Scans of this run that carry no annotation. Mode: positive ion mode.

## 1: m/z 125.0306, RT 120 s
strong (>30%): 84.958 108.049 120.979 125.034

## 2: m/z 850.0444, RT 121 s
strong (>30%): 807.997 809.000
medium (5-30%): 168.919 224.033 245.934 260.092 265.013 299.915 371.086 393.893 543.962 675.981 695.984 850.050

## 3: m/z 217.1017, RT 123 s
strong (>30%): 144.079 183.098 184.066 184.109 217.102
medium (5-30%): 137.132 141.033 145.082 182.078 185.025 194.943 199.019 199.948 201.108

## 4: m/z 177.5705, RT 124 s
strong (>30%): 83.083 140.033 157.056 166.063 175.071
medium (5-30%): 122.016 124.003 128.956 135.938 142.016 158.017 158.958 159.975 167.043

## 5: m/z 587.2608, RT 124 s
strong (>30%): 297.141 313.116 314.127 587.264
medium (5-30%): 109.068 183.046 224.069 252.088 268.098 286.109 373.098 450.708 459.173 460.181

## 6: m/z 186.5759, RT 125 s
strong (>30%): 83.084 111.080 112.074 145.106 146.060 157.031 157.056 160.027 163.115 163.967 165.045 174.977 178.072 181.946

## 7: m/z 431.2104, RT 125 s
strong (>30%): 111.082 147.075 257.152 275.161
medium (5-30%): 101.067 129.064 183.048 201.050 266.086 267.196 268.095 310.102 329.113 331.130

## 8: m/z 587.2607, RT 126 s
strong (>30%): 183.046 203.035 205.037 271.104 311.097 313.114 313.158 314.126 315.128 355.098 373.100 415.108 501.202 587.255

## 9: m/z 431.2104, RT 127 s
strong (>30%): 111.080 219.065 257.148 269.123 275.165
medium (5-30%): 84.043 129.065 130.053 130.081 185.024 201.057 268.097 276.163 329.115

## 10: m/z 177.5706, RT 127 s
strong (>30%): 140.005 150.029 166.064
medium (5-30%): 83.089 111.082 118.091 119.047 136.077 141.037 157.059 159.980 160.103 168.036 175.063

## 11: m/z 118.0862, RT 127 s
strong (>30%): 118.085
medium (5-30%): 117.076 117.539 118.105

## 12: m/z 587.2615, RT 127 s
strong (>30%): 183.048 269.120 297.140 313.116 415.102 587.254
medium (5-30%): 245.084 268.058 268.094 269.079 314.130 441.693 450.198 459.180

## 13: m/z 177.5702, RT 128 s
strong (>30%): 166.063 175.067
medium (5-30%): 83.086 91.056 105.037 111.082 119.050 120.056 124.011 142.017 148.056 157.056 160.032 175.040

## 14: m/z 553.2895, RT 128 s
strong (>30%): 162.020 257.149 275.161 279.134 280.136 297.144
medium (5-30%): 131.048 159.088 176.117 281.158 303.088 413.062 527.484 538.990

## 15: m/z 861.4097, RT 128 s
strong (>30%): 501.191 502.191 587.257 588.261
medium (5-30%): 244.092 248.071 257.148 268.094 268.132 313.113 319.139 329.115 415.109 587.761

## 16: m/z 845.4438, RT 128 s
strong (>30%): 297.143
medium (5-30%): 203.058 212.122 298.138 319.122 349.027 384.026 424.714 486.903 573.270 655.986 657.917 739.592 808.004

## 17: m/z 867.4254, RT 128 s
strong (>30%): 297.142 312.095 319.124 593.274
medium (5-30%): 232.015 299.118 301.002 320.122 338.102 394.114 421.072 580.291 602.225 801.593

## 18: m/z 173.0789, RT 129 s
strong (>30%): 85.065 131.974 150.016 173.080
medium (5-30%): 102.967 116.048 134.016 134.044 155.072 157.086

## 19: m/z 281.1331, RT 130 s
strong (>30%): 83.084 119.082 133.085 137.136 150.036 162.020 177.114 180.152 223.097 226.151 262.107 263.112 279.132
medium (5-30%): 99.079

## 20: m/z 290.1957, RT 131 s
strong (>30%): 139.039 290.198
medium (5-30%): 85.034 90.021 124.051 140.043 147.044 153.970 161.060 171.117 181.050 204.121 205.095 262.051

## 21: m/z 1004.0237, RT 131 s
strong (>30%): 522.245 943.986
medium (5-30%): 80.943 337.043 431.294 489.917 515.200 704.786 779.089 803.570 922.013 922.992 944.996 960.871

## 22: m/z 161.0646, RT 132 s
strong (>30%): 161.065
medium (5-30%): 90.954 95.015 100.989 101.083 119.004 131.000 132.120 139.056 141.990 144.001 145.089

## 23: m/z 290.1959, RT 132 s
strong (>30%): 290.197
medium (5-30%): 85.027 101.059 127.078 139.045 140.040 142.057 145.046 213.110 219.866 231.083 232.111 266.030 273.178

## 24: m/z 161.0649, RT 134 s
strong (>30%): 118.030 129.028 141.955 145.019 161.068
medium (5-30%): 103.047 136.932

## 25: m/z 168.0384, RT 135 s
strong (>30%): 125.982 126.950 139.075 143.999 151.014 151.098 152.047 152.097
medium (5-30%): 97.958 126.836 127.071 144.962 162.015 164.038

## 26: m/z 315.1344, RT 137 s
strong (>30%): 315.138
medium (5-30%): 91.058 97.940 99.045 102.091 128.107 179.049 204.064 215.082 220.079 227.183 295.888 303.113 313.158

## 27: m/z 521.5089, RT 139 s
strong (>30%): 185.079 223.064 243.121 249.984 273.119 313.211 342.974 402.002 442.483 498.489 507.490
medium (5-30%): 280.861 498.996 500.018

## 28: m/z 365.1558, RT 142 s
strong (>30%): 365.158
medium (5-30%): 84.043 116.071 117.089 120.082 123.054 139.050 167.072 179.052 250.085 291.199 325.082 351.233 363.278

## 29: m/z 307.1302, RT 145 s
strong (>30%): 111.078 116.020 133.993 134.083 142.937 162.021 179.050 250.013 260.945 266.105 305.095 305.179 305.214 307.132

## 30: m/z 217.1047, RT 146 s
strong (>30%): 183.105 217.104
medium (5-30%): 115.112 154.123 160.022 187.132 193.950 194.981 199.148 213.982

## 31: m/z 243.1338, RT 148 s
strong (>30%): 132.101 144.101 144.125 146.003 197.126
medium (5-30%): 87.101 125.096 129.026 141.917 194.111 197.166 200.975 219.973 225.118

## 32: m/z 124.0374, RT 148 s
strong (>30%): 103.929 124.035
medium (5-30%): 99.081

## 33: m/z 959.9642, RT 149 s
strong (>30%): 959.958
medium (5-30%): 321.929 351.877 381.913 547.022 550.207 554.192 556.510 596.983 690.881 698.940 867.465 879.928 904.211

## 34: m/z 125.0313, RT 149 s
strong (>30%): 84.960 102.967 113.033 118.883 120.979
medium (5-30%): 84.974

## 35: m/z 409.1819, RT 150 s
strong (>30%): 409.182
medium (5-30%): 83.084 123.112 137.129 149.135 165.063 201.159 203.058 205.195 259.137 261.154 261.199 352.859 393.369

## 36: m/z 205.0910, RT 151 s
strong (>30%): 183.076 205.092
medium (5-30%): 124.084 138.039 141.125 143.997 161.010 161.060 188.066 194.998 201.983

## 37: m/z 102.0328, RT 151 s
strong (>30%): 79.018 88.023 93.887 97.030

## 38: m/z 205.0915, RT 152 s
strong (>30%): 161.066 183.079 205.090
medium (5-30%): 86.955 95.089 123.087 127.071 145.933 148.059 156.032 160.073 162.970 170.086 189.042

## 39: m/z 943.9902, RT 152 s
strong (>30%): 943.991
medium (5-30%): 251.035 266.001 285.027 314.123 327.157 405.113 454.866 545.963 721.924 783.896 835.459 845.845 910.899

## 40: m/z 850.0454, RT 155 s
strong (>30%): 161.017 251.972 314.860 375.011 506.046 543.963 565.215 605.204 675.980 707.085 776.323 793.437 807.996 809.020

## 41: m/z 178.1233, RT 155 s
strong (>30%): 97.990 118.091 120.990 140.001 141.943 161.060 165.073 178.123
medium (5-30%): 152.047

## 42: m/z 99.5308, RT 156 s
strong (>30%): 86.999 97.993

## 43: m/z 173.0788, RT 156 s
strong (>30%): 127.078 150.013 155.072 173.078
medium (5-30%): 75.913 84.957 102.971 110.075 115.001 131.930 132.005 140.967 155.045 155.102

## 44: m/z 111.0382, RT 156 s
strong (>30%): 87.004 88.022 96.002 100.128

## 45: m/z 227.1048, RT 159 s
strong (>30%): 189.043 227.104
medium (5-30%): 95.083 121.067 123.083 152.057 162.010 163.029 169.082 174.068 182.124 184.082 205.091 207.054

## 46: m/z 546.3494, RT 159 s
strong (>30%): 415.254 422.194 526.998
medium (5-30%): 89.062 113.961 137.057 142.999 203.055 334.963 414.465 478.866 500.485 510.999 535.981

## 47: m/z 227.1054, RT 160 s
strong (>30%): 227.103
medium (5-30%): 115.080 118.946 145.007 166.974 170.117 183.075 184.971 184.992 185.049 187.028 189.043 209.113

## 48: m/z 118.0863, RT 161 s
strong (>30%): 118.087
medium (5-30%): 103.848

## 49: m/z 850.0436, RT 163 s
strong (>30%): 808.001
medium (5-30%): 216.124 319.933 425.082 470.869 526.934 599.209 603.088 656.979 675.979 754.222 808.129 809.031 850.041

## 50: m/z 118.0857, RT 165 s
strong (>30%): 118.086
medium (5-30%): 117.074 118.052
weak (<5%): 118.138

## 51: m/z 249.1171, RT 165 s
strong (>30%): 205.091 249.117
medium (5-30%): 117.089 163.031 171.112 193.046 207.052 219.027 226.863 227.103 230.123 231.116 233.076 234.081

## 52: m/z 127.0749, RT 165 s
strong (>30%): 84.959 85.065 109.107 112.078 127.071
medium (5-30%): 109.059

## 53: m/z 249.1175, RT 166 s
strong (>30%): 249.115
medium (5-30%): 117.093 138.043 160.035 182.070 188.085 189.087 193.085 205.085 207.054 207.114 225.079 233.084 239.154

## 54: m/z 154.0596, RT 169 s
strong (>30%): 121.045 154.058
medium (5-30%): 87.057 97.991 109.068 111.045 112.080 127.033 127.074 141.049 142.052

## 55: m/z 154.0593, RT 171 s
strong (>30%): 127.037 127.075 154.057
medium (5-30%): 91.058 95.087 111.043 121.041 127.121 128.073 134.039 135.079 137.064 141.051 150.041

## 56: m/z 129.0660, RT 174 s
strong (>30%): 129.063
medium (5-30%): 83.059 84.042

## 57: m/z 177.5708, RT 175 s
strong (>30%): 83.086 96.053 111.080 119.051 131.999 139.019 153.017 157.057
medium (5-30%): 74.894 82.024 92.061 133.074 152.064 171.994

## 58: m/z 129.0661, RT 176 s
strong (>30%): 84.082 102.061 129.069

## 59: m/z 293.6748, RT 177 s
strong (>30%): 120.964 139.046 161.057 171.104 177.110 188.104 202.107 203.058 210.113 212.997 221.068 233.066 277.086 285.166

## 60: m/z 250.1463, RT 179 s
strong (>30%): 142.130 209.933 250.149
medium (5-30%): 117.092 122.029 129.130 143.089 190.845 204.084 209.965 215.126 231.016 233.117 233.158

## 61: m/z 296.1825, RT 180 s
strong (>30%): 89.059 133.089 155.099 177.113 212.136
medium (5-30%): 98.976 102.069 134.106 164.102 168.108 174.824 183.209 200.131 239.090

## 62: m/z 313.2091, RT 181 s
strong (>30%): 85.100 89.059 102.065 124.086 133.088 144.080 155.104 177.114 199.126 243.144 259.118 296.181 296.684 307.173

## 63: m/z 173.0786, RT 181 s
strong (>30%): 84.961 85.061 110.064 127.074 131.939 137.098 150.016 150.034 155.069 156.075 160.002 173.076
medium (5-30%): 111.082 167.946

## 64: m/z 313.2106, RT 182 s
strong (>30%): 89.059 99.114 133.085 152.057 155.112 164.097 175.095 177.114 198.069 243.164 254.147 273.971 296.179 307.175

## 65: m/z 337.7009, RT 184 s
strong (>30%): 89.059 133.084 144.078 166.091 177.114 210.116 211.113 232.128 318.696 329.189 330.184
medium (5-30%): 141.943 266.167 307.175

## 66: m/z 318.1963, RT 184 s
strong (>30%): 89.060 102.067 133.085 151.098 177.112 302.147
medium (5-30%): 123.079 124.077 165.073 175.105 179.161 199.124 281.164 318.194

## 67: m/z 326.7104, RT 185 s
strong (>30%): 133.084 177.114
medium (5-30%): 109.101 120.988 124.080 141.127 146.091 155.100 174.036 188.104 199.122 243.149 296.186 318.202

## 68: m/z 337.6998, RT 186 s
strong (>30%): 133.086 144.077 177.113 232.128 318.698 329.186 329.685
medium (5-30%): 90.061 93.068 175.155 190.127 210.116 330.188 330.694

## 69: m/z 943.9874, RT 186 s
strong (>30%): 943.988
medium (5-30%): 267.121 300.977 303.092 327.031 380.814 479.174 547.254 585.262 653.742 751.092 790.320 807.214 850.557

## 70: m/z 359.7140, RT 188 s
strong (>30%): 133.088 144.080 175.095 177.112 188.103 232.131 283.180 315.149 319.199 320.123 329.708 340.718 341.231 351.200

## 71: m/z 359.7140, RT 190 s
strong (>30%): 89.059 90.062 166.086 166.093 177.112 188.101 210.114 227.115 237.145 243.124 283.178 340.709 351.203 351.711

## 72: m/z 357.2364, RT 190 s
strong (>30%): 89.059 102.067 107.073 177.113 188.109 189.035 199.126 210.111 221.135 265.166 318.202 340.205 341.213 351.199

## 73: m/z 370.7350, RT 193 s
strong (>30%): 89.059 109.100 133.085 155.084 166.094 177.111 199.127 219.946 221.139 239.148 323.826 328.032 362.222 362.726

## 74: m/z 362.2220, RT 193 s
strong (>30%): 80.055 89.061 91.074 130.071 133.091 146.091 155.096 155.142 177.110 179.053 185.155 186.121 237.068 347.154

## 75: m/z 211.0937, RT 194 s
strong (>30%): 211.097
medium (5-30%): 86.095 113.058 127.091 130.962 150.068 177.129 195.122

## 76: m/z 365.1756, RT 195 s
strong (>30%): 101.059 109.097 115.112 143.027 162.024 169.123 184.068 186.159 217.169 265.165 330.132 348.147 349.153 363.189

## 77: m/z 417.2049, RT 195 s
strong (>30%): 156.066 167.066 188.040 202.053 205.085 217.096 242.049 296.141 303.102 304.094 305.098 305.110 394.062 417.202

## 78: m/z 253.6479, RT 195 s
strong (>30%): 76.039 77.046 85.030 104.103 109.105 116.016 117.026 162.022 164.076 167.141 202.136 209.142 228.128 232.048

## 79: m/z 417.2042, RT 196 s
strong (>30%): 132.102 169.048 303.103 305.102 417.204
medium (5-30%): 102.053 159.010 162.045 177.031 200.032 221.156 240.163 368.953 399.221

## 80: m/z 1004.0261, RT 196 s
strong (>30%): 326.995 384.696 502.978 545.921 552.125 570.933 688.093 759.960 943.989
medium (5-30%): 355.009 531.200 572.069 791.992 894.951

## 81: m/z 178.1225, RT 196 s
strong (>30%): 178.125
medium (5-30%): 91.054 97.030 101.095 119.048 132.060 173.002

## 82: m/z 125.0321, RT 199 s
strong (>30%): 84.957 96.127 102.973 115.033

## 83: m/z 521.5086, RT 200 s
strong (>30%): 176.069 222.083 233.079 252.865 278.196 308.113 308.166 389.115 407.149 411.948 461.859 464.169 498.498 507.294

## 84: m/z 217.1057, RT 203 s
strong (>30%): 217.104
medium (5-30%): 133.966 136.028 153.953 155.077 158.970 163.105 173.083 175.953 181.995 183.102 195.004 202.110 212.968

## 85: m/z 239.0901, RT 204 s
strong (>30%): 89.058 114.971 121.043 124.049 187.058 195.120 196.921 197.985 202.978 203.137 221.115 222.083 237.117 239.092

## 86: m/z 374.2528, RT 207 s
strong (>30%): 374.256
medium (5-30%): 99.081 136.040 139.075 144.016 145.049 153.129 161.095 167.064 167.141 171.139 263.040 273.083 286.052

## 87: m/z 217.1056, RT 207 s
strong (>30%): 217.104
medium (5-30%): 111.045 115.998 137.136 155.062 155.144 167.141 173.075 183.142 192.999 196.035 199.131 211.992 214.002

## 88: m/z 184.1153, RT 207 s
strong (>30%): 161.098 184.117
medium (5-30%): 95.015 97.969 102.039 115.052 116.865 127.018 129.958 143.092 159.968 161.967 162.010 162.093

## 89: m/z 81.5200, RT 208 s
strong (>30%): 79.020
medium (5-30%): 79.142

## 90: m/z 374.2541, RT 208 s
strong (>30%): 374.256
medium (5-30%): 99.081 135.115 145.046 171.134 189.089 233.079 298.187 306.062 309.930 318.124 321.163 335.003 372.278

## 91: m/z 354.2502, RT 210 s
strong (>30%): 85.065 103.077 130.083 147.101 173.120 181.050 184.074 208.097 241.095 254.071 294.138 337.207 352.235 354.247

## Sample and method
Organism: Homo sapiens
MS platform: maXis
Method: C18 positive ESI, maXis Q-TOF
Material: skin swab, Armpit
Clinical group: healthy
Time: week 6
Treatment: common beauty products applied
Data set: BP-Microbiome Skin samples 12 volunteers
